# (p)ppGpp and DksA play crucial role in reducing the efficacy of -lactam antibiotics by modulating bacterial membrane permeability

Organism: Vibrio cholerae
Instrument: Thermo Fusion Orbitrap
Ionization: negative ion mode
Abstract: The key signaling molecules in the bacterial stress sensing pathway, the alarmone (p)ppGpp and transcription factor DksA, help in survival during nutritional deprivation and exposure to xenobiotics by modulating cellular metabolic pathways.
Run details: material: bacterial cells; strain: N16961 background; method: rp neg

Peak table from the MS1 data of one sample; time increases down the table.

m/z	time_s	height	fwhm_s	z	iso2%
76.0119	788	3.1e3	11	-	-
338.9164	788	3.1e3	14	-	-
322.8932	788	3.0e3	18	-	-
90.9952	790	1.0e4	11	-	-
91.2347	790	6.7e3	32	-	-
362.9346	790	5.3e3	60	-	-
482.8996	790	4.3e3	66	-	-
185.1183	790	3.6e3	27	-	-
364.8964	790	3.6e3	25	-	-
446.8843	790	2.9e3	9	-	-
237.9079	790	2.7e3	14	-	-
317.9515	790	2.5e3	14	-	-
134.0471	793	3.2e4	85	-	-
90.9934	793	1.9e4	11	-	-
91.0143	793	1.7e4	27	-	-
208.9364	793	7.8e3	9	-	-
91.2349	793	5.9e3	27	-	-
90.7736	793	4.7e3	27	-	-
236.9365	793	4.4e3	36	-	-
140.0351	793	4.0e3	14	-	-
426.0223	793	3.5e3	45	-	-
112.9708	793	2.9e3	25	-	-
439.5871	793	2.9e3	11	-	-
393.8501	793	2.9e3	18	-	-
113.0002	793	2.5e3	16	-	-
116.0351	795	3.0e4	55	-	-
196.9438	795	1.4e4	23	-	-
234.9119	795	4.2e3	36	-	-
238.9571	795	3.8e3	52	-	-
380.9003	795	3.3e3	13	-	-
146.9829	795	2.8e3	11	-	-
306.9445	795	2.7e3	23	-	-
197.8898	797	2.7e4	7	-	-
216.8771	797	1.8e4	7	-	-
188.9331	797	1.6e4	7	-	-
320.8866	797	1.5e4	11	-	-
136.9097	797	1.4e4	7	-	-
307.8561	797	1.2e4	7	-	-
163.9287	797	1.1e4	9	-	-
143.8650	797	9.7e3	9	-	-
153.8998	797	9.5e3	13	-	-
278.9028	797	7.6e3	18	-	-
144.9432	797	6.3e3	48	-	-
128.8779	797	6.0e3	11	-	-
189.9315	797	5.6e3	25	-	-
191.9296	797	5.5e3	20	-	-
257.9191	797	4.1e3	16	-	-
88.0120	797	3.1e3	34	-	-
283.1916	797	2.6e3	11	-	-
606.0751	799	5.9e3	27	-	-
151.0399	799	2.7e3	16	-	-
124.0402	799	2.6e3	20	-	-
296.8905	801	4.9e3	22	-	-
297.9009	801	3.6e3	53	-	-
150.9468	801	3.3e3	22	-	-
76.9878	801	2.5e3	19	-	-
114.9897	803	8.3e3	52	-	-
442.0528	803	3.5e3	12	-	-
403.9074	803	3.4e3	9	-	-
480.8860	803	2.6e3	16	-	-
320.9039	804	3.6e3	32	-	-
428.8717	804	3.1e3	16	-	-
167.9730	804	2.7e3	19	-	-
130.9574	804	2.7e3	14	-	-
266.9520	806	7.1e3	41	-	-
460.8558	806	3.7e3	20	-	-
354.9454	806	3.3e3	14	-	-
435.8573	806	3.2e3	12	-	-
440.8893	806	3.1e3	20	-	-
208.9414	806	2.9e3	14	-	-
387.8760	806	2.8e3	19	-	-
136.8630	808	1.2e4	18	-	-
174.8288	808	5.1e3	32	-	-
596.6664	808	4.8e3	32	-	-
200.9653	808	3.8e3	46	-	-
134.0471	810	3.1e4	32	-	-
91.0144	810	1.3e4	16	-	-
242.8876	810	4.0e3	22	-	-
132.0301	810	3.8e3	19	-	-
241.8826	810	3.7e3	27	-	-
338.9165	810	3.3e3	32	-	-
157.8628	811	3.4e3	14	-	-
280.9412	813	5.2e3	43	-	-
248.9226	813	4.8e3	12	-	-
325.9064	813	3.7e3	16	-	-
177.8448	813	2.4e3	9	-	-
214.9535	815	3.5e3	16	-	-
146.9322	815	3.1e3	23	-	-
283.9134	815	3.0e3	18	-	-
193.9519	815	2.6e3	19	-	-
151.0399	817	3.4e3	11	-	-
146.9829	817	3.4e3	25	-	-
91.0138	818	1.2e4	27	-	-
232.9350	818	3.5e3	23	-	-
172.0978	818	3.0e3	12	-	-
204.9246	820	3.8e3	32	-	-
92.0097	820	3.2e3	11	-	-
129.0556	822	2.2e4	110	-	-
507.8759	822	3.3e3	19	-	-
74.0246	824	4.0e3	30	-	-
364.8963	824	3.3e3	19	-	-
106.9435	827	2.4e3	16	-	-
277.0119	831	3.7e3	52	-	-
424.8184	831	3.4e3	9	-	-
